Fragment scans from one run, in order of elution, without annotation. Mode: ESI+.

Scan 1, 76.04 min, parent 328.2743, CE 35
311.090	3
310.286	100
300.228	3
293.130	2
286.820	4
282.262	6
250.310	5
249.196	3
214.149	7
156.061	4
111.142	3

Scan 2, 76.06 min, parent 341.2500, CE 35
323.258	100
305.359	3
247.194	5
245.290	2
147.061	2
135.103	4
121.081	4
109.057	3

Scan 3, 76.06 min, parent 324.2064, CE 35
268.181	100
212.149	3

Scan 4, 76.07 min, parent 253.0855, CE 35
239.097	3
238.139	15
235.278	7
225.207	9
197.098	7
185.193	4
167.116	3
151.985	10
151.074	100
128.982	8

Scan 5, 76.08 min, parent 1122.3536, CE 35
1104.806	3
1103.598	2
1094.922	4
1073.814	6
1069.101	2
1011.469	4
991.100	18
990.126	100
891.026	7
890.097	32
878.970	17
878.242	19
871.315	3
870.651	3
858.229	7
791.242	3
779.165	7
778.047	11
756.332	3
678.138	3
667.125	3
583.295	5
555.411	2
505.177	3

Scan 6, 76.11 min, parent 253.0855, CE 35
251.223	3
239.024	4
238.115	13
236.213	5
235.129	8
226.081	4
225.210	11
213.083	3
197.024	7
185.078	4
179.182	3
152.115	11
150.987	100
129.090	9

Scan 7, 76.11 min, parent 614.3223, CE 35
604.935	13
597.019	47
596.237	100
595.329	42
591.060	12
586.189	17
583.364	19
579.262	24
573.087	23
569.374	18
568.031	54
560.714	14
559.224	18
506.208	18
499.174	13
495.204	11
463.501	14
458.255	16
448.079	17
442.735	12
425.475	18
421.006	12
395.446	14
369.375	11
331.179	16
307.320	17
221.004	15
218.887	13

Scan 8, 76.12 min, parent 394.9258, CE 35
377.369	100
372.354	4
354.107	4
353.246	3
349.274	4
348.297	4
338.268	2
337.314	6
335.241	2
321.384	6
319.316	4
301.139	8
274.117	3
253.200	2

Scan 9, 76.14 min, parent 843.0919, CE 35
827.338	26
825.920	56
825.047	100
824.192	95
801.461	87
798.125	51
797.263	9
796.512	84
787.921	43
785.588	78
773.101	83
721.668	26
699.514	42
688.637	35
686.304	14
659.639	73
652.665	23
650.810	12
626.347	27
588.457	25
511.653	65
481.422	39
343.362	16

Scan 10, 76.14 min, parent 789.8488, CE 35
772.410	100
771.650	74
766.858	66
763.365	94
759.781	12
754.863	48
753.150	44
750.058	32
748.850	7
746.418	55
742.010	18
729.706	63
728.135	45
719.337	7
706.745	31
691.337	15
680.868	43
667.401	15
665.667	8
605.510	8
571.540	19
568.174	41
498.930	71
492.451	10
487.666	33
473.201	31
408.876	22
287.035	19

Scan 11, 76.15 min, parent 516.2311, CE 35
498.507	100
497.680	96
496.888	41
492.839	55
488.176	33
487.019	14
484.264	23
480.560	24
474.914	54
470.801	26
460.049	12
458.397	44
456.537	20
453.380	27
444.116	9
417.956	12
413.022	22
406.945	21
400.381	17
372.223	15
362.750	18
350.754	15
344.154	12
316.326	9
314.150	8
286.999	10
284.108	15
278.142	35

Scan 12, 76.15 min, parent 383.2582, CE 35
379.279	2
365.358	100
347.314	5
341.825	12
337.208	5
325.241	2
322.941	4
309.309	4
295.254	8
269.148	2
245.263	2

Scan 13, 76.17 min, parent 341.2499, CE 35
325.334	100
314.392	6
307.272	3
247.154	2

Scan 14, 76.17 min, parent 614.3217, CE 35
604.995	59
596.257	100
595.421	88
594.242	9
593.208	16
590.820	39
585.627	12
572.876	25
569.847	24
568.434	30
564.082	8
527.102	8
525.337	15
517.347	11
513.548	14
500.250	10
481.437	9
469.134	16
456.266	9
440.661	13
426.651	9
415.257	11
400.718	9
341.382	13
327.141	10
325.294	11
237.945	15
211.217	9

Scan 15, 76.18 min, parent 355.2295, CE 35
338.221	2
337.256	100
319.327	3
313.745	42
295.157	2
267.024	5
261.141	2
156.943	2

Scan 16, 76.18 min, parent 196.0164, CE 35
178.149	13
177.080	6
173.038	2
162.914	3
161.123	3
154.991	100
153.930	10
152.995	5
151.903	4
151.008	3
139.028	14
137.998	74
136.967	3
134.935	6
133.079	3
95.060	8

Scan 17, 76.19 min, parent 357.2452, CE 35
340.403	4
339.285	100
338.307	27
325.367	2
321.237	8
315.864	7
314.903	3
295.281	2
263.271	6

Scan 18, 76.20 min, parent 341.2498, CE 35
325.301	100
307.233	3

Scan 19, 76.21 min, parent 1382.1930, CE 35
1364.723	100
1277.848	18
1199.660	84
1146.816	55
1002.458	59

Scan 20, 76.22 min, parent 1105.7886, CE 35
1097.741	92
1087.112	68
1077.446	96
1069.855	44
1061.323	100
1060.052	15
1046.310	19
1044.938	44
974.596	59
851.599	17
738.010	87
721.789	40
618.232	27

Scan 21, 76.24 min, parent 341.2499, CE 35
325.294	100
314.327	3
307.314	5
247.128	2

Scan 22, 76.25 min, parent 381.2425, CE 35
372.322	2
363.229	100
323.209	2
208.944	3

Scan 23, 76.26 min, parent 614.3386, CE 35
605.927	21
605.304	21
602.714	9
597.471	14
596.745	39
595.945	100
594.024	16
592.584	15
579.071	19
573.045	17
571.474	10
569.427	19
568.008	27
567.231	11
556.357	9
545.178	27
541.139	15
525.479	15
519.858	15
511.393	16
485.799	10
449.192	22
444.373	10
396.767	21
380.443	18
358.245	11
345.271	8
334.236	10

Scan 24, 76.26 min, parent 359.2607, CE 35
341.299	100
334.739	3
323.325	9
318.121	2
315.163	2
312.912	5
298.347	3
287.345	4
265.208	7
184.187	2

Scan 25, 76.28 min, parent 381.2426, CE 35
372.297	7
363.302	100
362.663	17
340.053	2
335.003	2
321.271	4
293.234	2

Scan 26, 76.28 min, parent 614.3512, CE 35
605.187	34
596.453	81
595.601	100
592.576	23
582.872	23
578.368	32
571.916	16
571.059	10
567.695	19
560.256	10
556.623	13
526.307	19
521.531	18
514.727	41
513.460	28
501.071	12
484.116	34
470.780	13
439.219	32
422.511	18
395.445	35
365.238	21
357.187	11
331.249	12
327.338	12
306.723	13
303.201	16
297.201	12

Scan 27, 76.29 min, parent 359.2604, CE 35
341.263	100
323.249	8
315.229	2
314.378	3
313.332	4
298.331	4
265.258	7

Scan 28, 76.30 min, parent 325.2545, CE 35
307.197	36
297.255	3
279.080	3
269.250	100
268.206	35
247.247	10
225.165	3
213.197	3
211.148	3
185.122	3
171.015	3
169.068	3
165.106	2
156.940	3
155.088	3
151.117	2
143.125	3
137.132	2
135.094	2
129.067	3
94.991	2

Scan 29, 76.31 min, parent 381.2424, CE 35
372.333	4
363.266	100
362.439	7
323.209	3

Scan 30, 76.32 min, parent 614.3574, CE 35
605.700	14
597.038	18
596.390	100
595.565	89
590.694	44
585.861	45
583.717	20
582.978	28
581.893	27
579.628	10
578.398	14
572.668	29
570.022	12
567.574	28
543.312	10
536.476	15
529.305	22
526.356	12
506.373	13
491.369	25
479.527	10
477.373	17
473.122	20
397.312	14
396.465	17
387.419	18
327.887	15
291.106	10

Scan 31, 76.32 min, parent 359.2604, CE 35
349.706	3
341.304	100
323.224	6
314.787	3
265.232	5
251.277	10
247.161	3

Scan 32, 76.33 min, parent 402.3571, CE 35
283.348	100

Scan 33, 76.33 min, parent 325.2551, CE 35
307.260	38
289.326	3
269.252	100
268.025	35
247.179	10
213.054	2
212.054	2
185.054	3
183.146	2
171.110	4
169.068	2
165.107	2
109.002	4

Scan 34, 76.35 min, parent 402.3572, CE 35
283.295	100

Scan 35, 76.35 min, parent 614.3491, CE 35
597.377	16
596.291	64
595.662	100
593.589	10
583.240	20
567.754	18
561.055	17
545.863	22
526.836	35
513.551	12
496.766	15
495.512	28
493.778	13
479.374	11
473.692	13
461.013	11
436.425	11
434.361	18
433.431	16
392.326	11
381.142	10
378.376	10
353.401	39
340.370	12
335.158	11
317.300	12
305.227	19
225.045	11

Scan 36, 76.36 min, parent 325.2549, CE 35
307.278	32
297.212	2
288.791	2
279.204	2
269.249	100
268.154	32
251.107	2
247.269	9
225.253	3
213.156	2
211.122	3
197.063	2
185.102	3
183.092	4
171.063	3
169.046	2
155.040	4
143.039	2
137.087	2
135.074	2
109.041	3

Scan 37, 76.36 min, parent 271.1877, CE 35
254.113	4
253.234	100
234.973	5
230.063	4
227.094	4
225.142	3
213.111	3
211.071	6
197.030	5
193.069	13
173.056	3
171.145	7
165.156	3
157.145	12
154.960	4
153.022	3
146.982	6
143.012	8
141.097	3
137.169	3
129.139	5
96.988	3
77.026	5

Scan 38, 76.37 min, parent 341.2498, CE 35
324.289	100
323.254	56
314.269	15
296.330	2
174.982	2
161.074	4
149.123	4
147.037	3
135.093	5
121.114	4

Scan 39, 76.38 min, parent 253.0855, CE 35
238.031	11
235.159	11
234.221	3
225.106	11
217.152	3
207.146	3
197.043	8
195.130	4
194.084	2
180.032	2
179.149	3
177.090	2
174.887	3
166.981	4
152.008	6
150.993	100
129.028	13
123.137	4
105.024	2

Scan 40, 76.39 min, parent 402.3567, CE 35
283.308	100

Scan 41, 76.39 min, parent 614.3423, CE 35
606.222	20
605.586	32
598.137	36
597.374	88
596.524	71
595.524	100
592.690	40
577.433	21
571.678	38
570.976	66
568.736	35
567.914	68
556.387	45
553.657	58
535.933	32
517.780	24
512.955	34
496.444	20
478.927	43
453.080	40
430.267	41
395.221	47
367.721	72
353.126	31
349.099	25
328.186	21
311.213	34
285.317	28

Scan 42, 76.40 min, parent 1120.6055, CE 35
1035.010	35
1017.765	51
990.198	100
757.733	56

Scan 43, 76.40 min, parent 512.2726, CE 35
495.047	20
494.155	100
492.952	22
492.132	29
489.495	25
477.038	33
476.421	57
471.681	15
471.050	26
469.355	24
467.836	38
467.061	47
454.763	21
449.247	25
440.795	17
439.968	20
429.867	15
427.344	17
396.425	60
385.770	21
367.285	29
353.239	25
333.944	16
331.243	48
317.182	26
300.346	28
286.990	23
277.239	19

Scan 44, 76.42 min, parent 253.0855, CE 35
239.047	3
238.080	26
235.090	6
226.175	3
225.220	12
217.238	3
212.093	3
197.126	6
185.139	4
182.969	2
179.004	3
171.127	4
169.206	4
167.064	4
151.930	8
150.987	100
129.104	11

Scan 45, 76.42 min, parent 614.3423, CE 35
605.596	59
604.905	19
598.483	37
597.394	36
596.748	47
596.119	72
595.358	100
590.426	11
578.466	19
577.394	21
569.779	15
567.945	58
555.081	14
551.487	37
545.170	13
481.475	17
472.652	15
468.700	22
454.555	15
449.227	21
440.979	19
385.301	10
367.313	25
358.653	32
357.404	23
354.265	11
349.253	12
219.192	28

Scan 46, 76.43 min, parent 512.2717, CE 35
495.566	35
494.221	100
493.587	97
488.507	20
476.527	13
471.099	41
469.561	18
465.406	21
454.133	23
453.026	23
449.328	24
438.213	11
435.759	9
422.107	18
411.176	14
409.263	22
408.313	8
390.681	21
379.252	12
372.923	15
369.442	19
365.203	8
353.357	10
339.379	11
321.036	8
267.183	18
244.885	15
244.102	10

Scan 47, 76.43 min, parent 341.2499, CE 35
324.974	2
324.285	100
323.268	82
314.370	19
305.193	3
301.087	3
300.290	3
248.292	2
247.251	5
183.119	2
161.069	3
149.143	3
146.923	3
135.097	7
123.156	3
121.067	4
109.026	4

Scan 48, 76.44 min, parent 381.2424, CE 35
365.349	100
361.397	5
354.855	2
341.936	12
340.955	2
337.312	4
334.063	2
325.220	4
309.058	4
295.210	3
270.869	5
257.121	2
251.026	3
221.122	2
201.121	2
187.028	2
169.081	2
134.921	3

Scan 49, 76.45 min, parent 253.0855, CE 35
239.139	4
238.015	14
235.270	13
231.857	3
226.287	3
224.988	11
211.182	6
207.150	3
197.035	6
195.124	3
178.928	3
167.130	3
152.973	2
151.913	12
150.951	100
129.090	10

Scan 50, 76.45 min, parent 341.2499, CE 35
323.270	100
305.190	3
161.023	2
149.177	3
135.100	4
121.072	4
109.104	2

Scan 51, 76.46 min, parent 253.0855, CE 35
238.055	22
237.292	5
236.247	5
235.272	6
226.146	6
225.193	18
217.263	3
213.022	4
198.097	3
197.045	4
167.092	4
152.069	19
150.954	100
129.016	11
122.983	4
103.040	4

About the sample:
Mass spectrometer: LTQ-FT (Thermo Fisher Scientific)
Run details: blank or medium control
Data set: LC-MS analysis of parsley
